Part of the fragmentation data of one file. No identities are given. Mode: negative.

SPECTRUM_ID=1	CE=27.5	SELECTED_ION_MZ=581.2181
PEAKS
55.0176 3
57.0331 3
79.0177 11
99.0803 7
111.0440 6
123.0440 3
135.0443 8
138.0312 6
149.0596 3
151.0394 3
153.0549 10
164.0469 3
167.0705 25
179.0343 7
183.0809 3
192.0419 2
193.0496 4
203.0709 3
239.1066 3
241.0865 5
253.1230 4
255.1026 6
283.0976 100
284.1016 8
297.1133 41
298.1173 3
383.1648 3
581.2181 18

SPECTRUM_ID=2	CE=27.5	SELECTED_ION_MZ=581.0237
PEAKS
99.9246 10
116.9274 100
117.9276 6
271.0240 2
316.0212 5
463.0880 6
545.0007 3

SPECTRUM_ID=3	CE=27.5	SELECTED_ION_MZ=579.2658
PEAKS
59.0125 4
61.9870 3
71.0125 4
72.9918 3
75.0074 100
101.0234 4
151.0391 3
357.1342 3
503.2500 13
504.2550 2
519.2403 3

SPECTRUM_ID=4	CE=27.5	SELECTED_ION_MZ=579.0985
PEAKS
59.0125 5
60.9917 20
88.9868 100
151.0026 2
227.0349 2
243.0301 5
255.0298 11
271.0247 26
272.0294 3
299.0196 2
300.0273 49
301.0333 9
489.1038 58
490.1078 9

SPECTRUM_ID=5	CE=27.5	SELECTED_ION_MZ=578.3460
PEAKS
59.0125 18
78.9577 7
79.9559 2
80.9638 15
94.9796 3
225.0069 2
242.0796 3
279.2327 100
280.2363 10
504.3094 27
505.3120 4

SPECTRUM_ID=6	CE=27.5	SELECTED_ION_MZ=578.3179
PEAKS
61.9870 100
80.9639 4
99.0802 4
145.0287 3
167.0706 29
168.0739 11
193.0501 3
384.1674 4

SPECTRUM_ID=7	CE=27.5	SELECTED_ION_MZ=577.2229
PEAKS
55.0176 3
79.0176 5
97.0284 2
99.0803 14
149.0599 5
152.0469 6
167.0704 100
168.0737 5
193.0499 12
267.0661 3
321.1127 5
333.1137 2
383.1649 14
384.1689 2
395.1285 4
409.1441 3
410.1506 3
577.2225 47

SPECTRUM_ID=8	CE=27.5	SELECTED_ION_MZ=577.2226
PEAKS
55.0176 3
79.0176 4
97.0284 2
99.0803 14
149.0597 4
152.0468 6
167.0704 100
168.0735 5
193.0499 9
321.1125 4
383.1649 9
395.1285 2
577.2227 48

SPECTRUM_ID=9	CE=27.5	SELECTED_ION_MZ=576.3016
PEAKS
55.0175 3
61.9870 100
79.0175 3
99.0803 8
149.0600 3
152.0468 4
167.0705 69
193.0500 6
278.2215 2
321.1125 3
383.1649 8

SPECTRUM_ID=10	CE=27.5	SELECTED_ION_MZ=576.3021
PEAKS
61.9870 100

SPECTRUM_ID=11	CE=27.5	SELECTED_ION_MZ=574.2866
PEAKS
61.9870 100

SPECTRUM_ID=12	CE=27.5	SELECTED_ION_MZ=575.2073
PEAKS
55.0176 100
79.0177 10
99.0076 13
99.0804 5
149.0598 6
167.0705 16
193.0499 11
209.1178 3
337.1602 4
353.1029 4
353.1492 4
365.1152 4
366.1245 2
381.1503 4
408.1363 14
409.1427 5
423.1604 23
424.1658 3
430.1425 3
431.2023 3
446.1507 2
461.1743 4
475.1914 9
484.1519 8
505.1649 5
531.2176 33
532.2203 7
575.2073 89

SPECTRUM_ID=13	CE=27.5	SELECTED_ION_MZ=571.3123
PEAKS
58.0045 2
59.0125 77
61.9869 5
71.0125 34
73.0282 11
80.9638 13
83.0490 3
85.0281 4
89.0231 65
94.9794 3
99.0076 18
101.0232 20
113.0229 6
119.0339 3
125.0231 4
131.0339 12
143.1068 5
149.0445 44
163.1117 2
171.1020 6
191.0553 10
209.1177 100
210.1213 9
221.0672 3
225.0066 5
227.1279 13
251.0762 4

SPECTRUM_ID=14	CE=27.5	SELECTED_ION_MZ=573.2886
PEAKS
99.9246 65
100.9247 3
115.9196 29
116.9274 97
117.9276 5
171.9463 7
573.2888 100

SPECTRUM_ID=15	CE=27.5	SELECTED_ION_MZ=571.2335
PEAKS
65.0019 4
78.9578 3
83.0125 3
107.0127 5
145.0648 3
149.0234 4
151.0028 11
152.9947 4
169.0650 3
171.0443 7
211.0757 9
213.0551 2
255.0660 100
255.2325 4
256.0693 9
389.1754 5
571.2309 4

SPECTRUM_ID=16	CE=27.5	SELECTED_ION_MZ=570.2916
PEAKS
61.9870 100

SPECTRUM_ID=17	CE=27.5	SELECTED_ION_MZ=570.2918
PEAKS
61.9870 100

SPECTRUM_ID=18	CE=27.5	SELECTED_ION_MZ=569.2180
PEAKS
57.0332 4
79.0175 4
139.0391 23
149.0603 4
151.0390 2
167.0341 35
167.0705 5
179.0342 10
193.0500 7
194.0577 11
226.0479 3
253.1232 10
271.0974 6
297.1132 100
298.1169 11

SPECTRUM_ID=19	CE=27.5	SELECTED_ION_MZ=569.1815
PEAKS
57.0332 11
65.0019 15
79.0176 20
83.0126 14
93.0334 10
99.0804 16
107.0128 21
119.0491 86
123.0440 9
125.0232 19
149.0598 21
151.0027 57
165.0184 5
165.0910 7
167.0341 18
167.0705 50
171.0441 8
193.0500 55
209.0813 33
253.1231 10
255.0660 36
271.0612 79
272.0645 7
297.1131 100
298.1165 10
313.1081 87
314.1118 7
569.1815 9

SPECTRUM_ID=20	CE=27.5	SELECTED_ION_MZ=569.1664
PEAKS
121.0648 2
125.0233 54
139.0389 2
161.0235 5
161.0963 3
167.0340 2
169.0133 100
170.0166 4
193.0132 3
205.0863 12
367.1182 2
385.1288 10
386.1310 2
411.1086 3

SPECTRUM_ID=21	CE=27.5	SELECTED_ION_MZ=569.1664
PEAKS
59.0126 3
61.9870 5
69.0333 2
71.0125 2
89.0232 5
97.0282 2
125.0234 58
149.0449 2
161.0236 5
161.0962 2
169.0134 100
170.0168 3
193.0137 4
205.0864 9
385.1296 10

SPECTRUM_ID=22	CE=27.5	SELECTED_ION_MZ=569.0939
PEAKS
61.9871 8
109.0285 9
125.0234 20
137.0233 10
139.0388 10
149.0600 11
151.0392 25
161.0233 30
164.0106 12
165.0184 40
169.0134 16
175.0385 9
177.0186 48
191.0343 41
193.0499 19
203.0341 29
205.0135 17
205.0500 7
217.0506 11
236.0325 11
237.0401 87
355.0821 7
399.0717 44
400.0759 7
417.0822 100
418.0857 15
506.1015 7
569.0941 9

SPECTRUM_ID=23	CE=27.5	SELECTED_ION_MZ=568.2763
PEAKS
61.9870 100

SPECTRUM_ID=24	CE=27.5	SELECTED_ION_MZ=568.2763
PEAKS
61.9870 100

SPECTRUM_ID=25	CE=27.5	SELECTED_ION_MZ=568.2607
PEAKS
61.9870 100
96.9589 8
122.0365 2
125.0233 2
149.0237 5
150.0314 18
165.0549 16
195.0657 9
373.1501 4
407.1168 3
521.2026 8

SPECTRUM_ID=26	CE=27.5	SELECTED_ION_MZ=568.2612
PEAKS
61.9870 100

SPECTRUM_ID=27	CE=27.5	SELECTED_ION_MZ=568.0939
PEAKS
59.0124 5
61.9868 5
71.0857 3
104.0104 4
124.0151 4
125.0232 13
151.0023 7
161.0246 4
169.0134 5
177.0188 4
214.0258 5
242.0209 6
259.0252 5
270.0185 3
271.0247 27
285.0411 26
287.0193 24
315.0123 5
316.0214 69
317.0272 5
338.9803 3
505.0985 100
506.1012 13

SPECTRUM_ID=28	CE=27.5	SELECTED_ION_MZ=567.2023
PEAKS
57.0332 5
71.0488 3
79.0176 12
97.0283 5
99.0803 9
121.0284 6
139.0391 11
147.0442 2
149.0598 7
165.0185 10
165.0910 2
167.0705 31
171.0443 8
181.0497 4
183.0652 3
183.0807 5
193.0499 8
209.0812 10
225.0913 8
227.0706 4
253.1233 10
269.0817 87
270.0856 7
283.0970 3
297.1131 100
298.1165 9
399.1221 2
567.2025 17

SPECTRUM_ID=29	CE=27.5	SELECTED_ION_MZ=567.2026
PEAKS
57.0332 6
71.0489 4
79.0176 11
83.0124 2
97.0282 3
99.0804 9
121.0284 5
137.0600 3
139.0391 10
149.0598 5
165.0186 7
165.0911 3
167.0706 26
171.0444 6
178.0263 2
181.0499 9
183.0805 4
193.0499 7
209.0813 15
225.0918 5
227.0704 2
253.1232 15
269.0818 75
270.0853 6
297.1131 100
298.1165 9
355.1338 3
567.2031 5

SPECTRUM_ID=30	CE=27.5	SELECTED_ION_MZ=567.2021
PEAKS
57.0332 6
79.0176 7
83.0126 7
99.0804 2
109.0646 2
139.0390 7
149.0599 8
167.0705 6
171.0442 11
181.0498 50
182.0530 3
183.0803 2
193.0499 11
199.0605 3
253.1232 14
269.0818 50
270.0853 4
297.1131 100
298.1164 10
355.1337 4
373.1440 7

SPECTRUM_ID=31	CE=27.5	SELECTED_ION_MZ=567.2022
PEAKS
57.0333 6
71.0124 3
79.0176 7
83.0125 8
99.0803 5
109.0645 2
137.0232 2
139.0391 8
149.0597 8
153.0549 4
155.0703 5
167.0705 7
171.0443 13
181.0498 54
182.0533 3
193.0498 10
199.0603 11
199.1696 6
253.1228 14
269.0817 47
270.0862 4
297.1130 100
298.1166 9
355.1328 4
367.1242 5
373.1443 7

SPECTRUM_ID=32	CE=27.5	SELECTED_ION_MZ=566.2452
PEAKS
61.9870 100

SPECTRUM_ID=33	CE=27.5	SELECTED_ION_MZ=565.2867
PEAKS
58.0046 3
59.0125 70
71.0125 48
72.9915 3
73.0282 17
85.0282 4
89.0231 100
99.0076 32
101.0232 40
113.0234 11
119.0339 6
125.0235 5
131.0340 17
143.0339 3
149.0446 83
161.0450 6
179.0543 2
191.0554 19
193.0496 3
221.0658 9
251.0770 13
293.0880 3
311.0979 5
505.2656 76
506.2689 10

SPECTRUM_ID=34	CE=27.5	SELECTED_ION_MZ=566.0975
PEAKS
107.0126 2
151.0029 12
153.0011 4
178.9800 2
178.9976 7
179.9880 4
243.0289 5
257.9983 4
271.0248 17
275.0012 2
285.9941 3
287.0014 7
299.0193 6
300.0271 5
302.9966 10
314.9969 12
331.9995 92
333.0063 34
334.0105 3
479.0652 100
480.0687 16
566.0978 11

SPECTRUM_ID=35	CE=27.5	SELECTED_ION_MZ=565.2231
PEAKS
55.0175 2
57.0333 5
79.0176 10
97.0283 2
99.0803 15
122.0363 5
137.0598 10
149.0599 10
152.0470 4
167.0705 100
168.0741 4
171.0442 3
179.0697 5
193.0496 13
253.1230 9
265.0865 7
267.1019 3
297.1130 58
298.1168 4
371.1648 4
565.2231 29

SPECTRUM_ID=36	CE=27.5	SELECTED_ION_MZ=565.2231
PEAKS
97.0281 2
99.0804 15
137.0598 11
152.0470 5
167.0705 100
168.0738 5
211.1124 5
255.1023 16
267.1027 2
297.1130 38
298.1167 4
309.1131 6
397.1434 3

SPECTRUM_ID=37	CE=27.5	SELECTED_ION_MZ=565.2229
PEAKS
55.0176 4
57.0332 7
79.0176 11
87.0439 3
99.0803 16
122.0365 3
137.0599 10
149.0598 13
152.0467 3
159.0803 2
167.0705 85
168.0739 4
171.0441 6
173.0966 2
179.0706 2
183.0809 3
193.0499 18
211.1118 2
239.1076 2
253.1231 14
255.1020 3
265.0863 4
267.1022 7
297.1131 76
298.1169 7
565.2229 100

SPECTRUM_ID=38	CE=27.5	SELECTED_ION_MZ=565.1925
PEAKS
89.0232 2
109.0284 3
137.0234 4
138.0316 2
139.0391 54
140.0422 2
151.0028 3
166.0263 9
167.0341 100
168.0375 4
253.0867 4
271.0975 36
272.1015 3
461.1299 8
565.1923 23

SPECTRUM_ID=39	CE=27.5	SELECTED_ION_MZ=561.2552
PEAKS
58.0048 2
59.0125 71
71.0126 49
72.9918 3
73.0282 16
85.0281 7
89.0232 100
96.9588 14
97.0283 2
99.0076 26
101.0232 37
113.0233 5
119.0337 3
125.0233 7
131.0339 14
143.0340 2
149.0446 75
161.0441 3
191.0555 15
221.0660 6
223.1331 5
251.0765 7
267.1238 5
293.0875 3
300.0268 2
311.0971 2
398.1010 3
463.0920 2

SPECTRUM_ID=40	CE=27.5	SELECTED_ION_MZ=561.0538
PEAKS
79.9560 3
96.9588 100
463.0886 3

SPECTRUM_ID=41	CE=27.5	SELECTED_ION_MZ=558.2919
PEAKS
61.9870 100

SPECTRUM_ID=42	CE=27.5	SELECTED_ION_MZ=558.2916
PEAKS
61.9870 100

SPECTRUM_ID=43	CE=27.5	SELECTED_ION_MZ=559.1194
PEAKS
123.0075 34
125.0235 31
137.0238 31
141.0183 38
151.0022 60
163.0025 36
164.0100 38
165.0183 29
178.9975 50
203.0213 34
216.0297 50
230.0092 45
259.0232 37
271.0245 32
287.0195 59
315.0149 75
316.0207 71
326.0308 27
332.0165 66
355.0287 29
355.0685 29
372.0357 46
395.0504 55
433.0893 39
463.0887 65
479.0825 46
519.1010 30
559.1188 100

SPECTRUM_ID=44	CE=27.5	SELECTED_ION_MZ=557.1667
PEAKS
57.0332 15
83.0125 4
88.9868 14
95.0491 2
105.0334 5
125.0234 100
126.0267 4
135.0442 3
137.0234 7
161.0235 45
162.0274 3
177.0547 4
179.0344 4
269.0450 7
287.0559 12
305.0680 6

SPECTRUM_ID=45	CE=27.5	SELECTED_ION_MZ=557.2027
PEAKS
57.0332 14
59.0124 5
61.9870 2
83.0125 4
96.9589 4
105.0334 5
121.0284 5
125.0233 100
126.0266 3
137.0233 8
149.0234 5
161.0235 40
162.0266 2
167.0341 3
169.0133 3
177.0187 2
177.0547 4
201.0545 2
219.0655 2
227.0343 2
229.0142 2
269.0453 13
269.1392 29
270.1429 2
287.0558 12
293.0876 5
305.0664 6
419.1708 3

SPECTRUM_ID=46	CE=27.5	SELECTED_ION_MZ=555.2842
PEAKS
71.0125 5
73.0281 1
78.9846 5
79.9560 7
80.9639 53
85.0283 2
87.0074 2
94.9796 12
96.9588 1
97.0285 1
101.0231 2
106.9798 2
122.9747 4
125.0234 2
134.9747 4
148.9903 5
152.9854 6
164.9854 9
182.9959 2
206.9963 3
225.0070 16
243.0172 2
255.2329 3
299.0450 2
555.2840 100

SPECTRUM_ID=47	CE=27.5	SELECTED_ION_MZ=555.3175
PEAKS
59.0125 100
209.1178 26
211.1334 37
212.1371 3
227.1293 4

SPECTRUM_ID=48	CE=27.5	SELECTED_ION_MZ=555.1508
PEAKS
57.0332 2
122.0361 3
125.0233 74
126.0269 2
137.0233 3
139.0388 2
149.0234 6
150.0312 25
161.0234 7
164.0468 2
165.0180 2
165.0548 27
167.0341 2
169.0133 100
170.0167 4
175.0750 2
177.0547 3
179.0703 3
193.0137 4
195.0654 18
219.0649 2
223.0966 3
305.0664 7
329.1393 8
385.1312 2
403.1396 8
477.1919 7
525.2136 2

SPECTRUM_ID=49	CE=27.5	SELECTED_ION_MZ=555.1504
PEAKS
57.0332 2
125.0233 65
126.0267 2
137.0236 3
139.0389 2
161.0233 5
169.0134 100
170.0168 4
179.0343 2
179.0703 3
193.0133 4
219.0656 2
223.0973 4
305.0667 8
385.1303 2
403.1400 9

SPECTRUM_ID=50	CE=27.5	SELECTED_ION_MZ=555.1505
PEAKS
57.0332 2
61.9870 5
125.0233 70
126.0270 3
137.0234 3
161.0235 4
165.0183 2
169.0133 100
170.0167 5
179.0343 2
179.0706 4
193.0137 4
219.0654 2
223.0969 4
305.0666 8
385.1310 2
403.1396 11
555.1506 2

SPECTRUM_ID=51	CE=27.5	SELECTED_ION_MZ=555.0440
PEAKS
79.9561 2
96.9589 100
125.0234 5
169.0134 8

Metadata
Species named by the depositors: Morella rubra
Mass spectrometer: Q Exactive
Project: Reference metabolome of Morella rubra, several tissues, redundant spectra removed
